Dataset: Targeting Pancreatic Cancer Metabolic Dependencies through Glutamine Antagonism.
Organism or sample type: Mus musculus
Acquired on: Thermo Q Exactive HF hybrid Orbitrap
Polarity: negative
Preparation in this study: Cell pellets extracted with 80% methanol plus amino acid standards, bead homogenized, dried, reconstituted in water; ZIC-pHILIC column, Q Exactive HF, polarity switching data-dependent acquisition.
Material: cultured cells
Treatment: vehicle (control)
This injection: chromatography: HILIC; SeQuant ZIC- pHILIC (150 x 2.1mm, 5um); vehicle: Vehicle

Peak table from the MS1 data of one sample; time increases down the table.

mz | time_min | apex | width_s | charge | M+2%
188.8907 | 24.62 | 6.3e5 | 28 | - | -
294.8106 | 24.62 | 5.3e5 | 8 | - | -
268.8437 | 24.62 | 5.2e5 | 9 | - | -
100.9656 | 24.62 | 2.1e5 | 19 | - | -
162.9956 | 24.65 | 1.9e6 | 10 | - | -
228.9922 | 24.65 | 1.3e6 | 10 | - | -
164.9630 | 24.65 | 7.1e5 | 13 | - | -
335.0037 | 24.65 | 6.3e5 | 8 | - | -
121.9345 | 24.65 | 5.1e5 | 25 | - | -
78.0527 | 24.65 | 2.7e5 | 12 | - | -
78.0642 | 24.65 | 2.2e5 | 14 | - | -
166.9562 | 24.68 | 6.4e6 | 36 | 1 | -
400.7252 | 24.68 | 7.5e5 | 15 | - | -
295.4045 | 24.68 | 4.8e5 | 23 | - | -
78.0629 | 24.68 | 4.4e5 | 22 | - | -
206.9490 | 24.72 | 5.3e6 | 38 | 1 | -
162.9218 | 24.72 | 2.9e6 | 15 | - | -
228.8693 | 24.72 | 1.9e6 | 15 | - | -
122.9419 | 24.72 | 9.8e5 | 13 | - | -
334.7860 | 24.72 | 9.1e5 | 21 | - | -
188.8924 | 24.72 | 5.1e5 | 21 | - | -
78.0410 | 24.72 | 4.8e5 | 14 | - | -
121.9581 | 24.72 | 3.7e5 | 10 | - | -
121.9799 | 24.72 | 3.0e5 | 14 | - | -
101.0029 | 24.72 | 2.9e5 | 14 | - | -
738.7538 | 24.72 | 2.9e5 | 15 | - | -
368.0112 | 24.72 | 2.9e5 | 14 | - | -
440.6936 | 24.72 | 2.9e5 | 20 | - | -
242.9443 | 24.72 | 2.8e5 | 22 | - | -
122.9662 | 24.75 | 3.9e7 | 34 | - | -
188.9383 | 24.75 | 3.1e7 | 32 | 1 | -
100.9843 | 24.75 | 1.1e7 | 32 | - | -
80.0105 | 24.75 | 2.1e6 | 38 | - | -
184.9670 | 24.75 | 1.9e6 | 51 | - | -
400.7201 | 24.75 | 8.9e5 | 27 | - | -
685.7710 | 24.75 | 6.1e5 | 17 | 1 | -
121.9784 | 24.75 | 5.1e5 | 17 | - | -
121.9331 | 24.75 | 5.1e5 | 20 | - | -
78.0409 | 24.75 | 3.6e5 | 10 | - | -
367.7548 | 24.75 | 3.2e5 | 19 | - | -
78.0745 | 24.75 | 2.1e5 | 10 | - | -
389.8759 | 24.75 | 2.0e5 | 24 | - | -
162.9589 | 24.78 | 1.3e8 | 32 | 1 | 1
228.9311 | 24.78 | 1.1e8 | 30 | 1 | 1
400.8671 | 24.78 | 7.4e7 | 24 | 1 | 1
334.8956 | 24.78 | 6.7e7 | 27 | 1 | 1
268.9239 | 24.78 | 4.5e7 | 28 | 1 | 1
294.9030 | 24.78 | 4.4e7 | 28 | 1 | 1
367.8813 | 24.78 | 2.6e7 | 21 | 1 | -
347.8851 | 24.78 | 2.5e7 | 21 | 1 | -
440.8596 | 24.78 | 2.5e7 | 24 | 1 | 1
506.8309 | 24.78 | 1.1e7 | 21 | 1 | -
612.7945 | 24.78 | 7.1e6 | 20 | 1 | 2
546.8232 | 24.78 | 5.4e6 | 23 | 1 | 3
202.9517 | 24.78 | 4.1e6 | 30 | - | -
314.8990 | 24.78 | 2.5e6 | 21 | 1 | -
453.8483 | 24.78 | 1.8e6 | 18 | 1 | -
559.8117 | 24.78 | 1.5e6 | 18 | 1 | -
480.8512 | 24.78 | 1.4e6 | 24 | 1 | -
824.7211 | 24.78 | 1.4e6 | 20 | 1 | 8
348.3863 | 24.78 | 1.2e6 | 21 | 2 | -
632.7895 | 24.78 | 1.1e6 | 17 | 1 | -
579.8077 | 24.78 | 1.0e6 | 17 | 1 | -
122.9912 | 24.78 | 9.9e5 | 15 | - | -
144.9741 | 24.78 | 9.6e5 | 16 | - | -
718.7577 | 24.78 | 8.6e5 | 17 | - | -
665.7766 | 24.78 | 8.2e5 | 17 | 1 | -
121.9557 | 24.78 | 6.4e5 | 16 | - | -
188.9856 | 24.78 | 6.0e5 | 24 | - | -
272.9208 | 24.78 | 5.4e5 | 30 | - | -
354.8914 | 24.78 | 4.7e5 | 21 | - | -
387.8768 | 24.78 | 4.5e5 | 23 | - | -
246.9415 | 24.78 | 3.8e5 | 26 | - | -
335.3964 | 24.78 | 3.5e5 | 20 | - | -
487.8206 | 24.78 | 3.3e5 | 18 | - | -
771.7391 | 24.78 | 3.1e5 | 14 | - | -
613.2951 | 24.78 | 2.5e5 | 17 | - | -
82.9733 | 24.78 | 2.4e5 | 24 | - | -
454.3499 | 24.78 | 2.3e5 | 18 | 2 | -
560.3138 | 24.78 | 2.0e5 | 18 | 2 | -
140.9769 | 24.82 | 8.2e6 | 42 | - | -
312.9133 | 24.82 | 2.8e6 | 31 | 1 | -
368.3826 | 24.82 | 1.3e6 | 21 | 2 | -
401.3681 | 24.82 | 1.2e6 | 21 | 1 | -
526.8261 | 24.82 | 8.1e5 | 17 | - | -
78.0623 | 24.82 | 4.8e5 | 13 | - | -
78.0401 | 24.82 | 4.4e5 | 22 | - | -
78.0516 | 24.82 | 4.4e5 | 15 | - | -
652.7868 | 24.82 | 3.7e5 | 23 | - | -
441.0258 | 24.82 | 3.2e5 | 21 | - | -
484.8485 | 24.82 | 2.8e5 | 23 | - | -
791.7342 | 24.82 | 2.3e5 | 10 | - | -
145.9822 | 24.85 | 6.9e5 | 32 | - | -
121.9537 | 24.85 | 6.3e5 | 8 | - | -
121.9319 | 24.85 | 5.1e5 | 9 | - | -
121.9771 | 24.85 | 4.1e5 | 11 | - | -
78.0392 | 24.85 | 4.0e5 | 9 | - | -
930.6855 | 24.85 | 4.0e5 | 18 | 1 | -
347.7688 | 24.85 | 3.4e5 | 19 | - | -
78.0505 | 24.85 | 3.3e5 | 13 | - | -
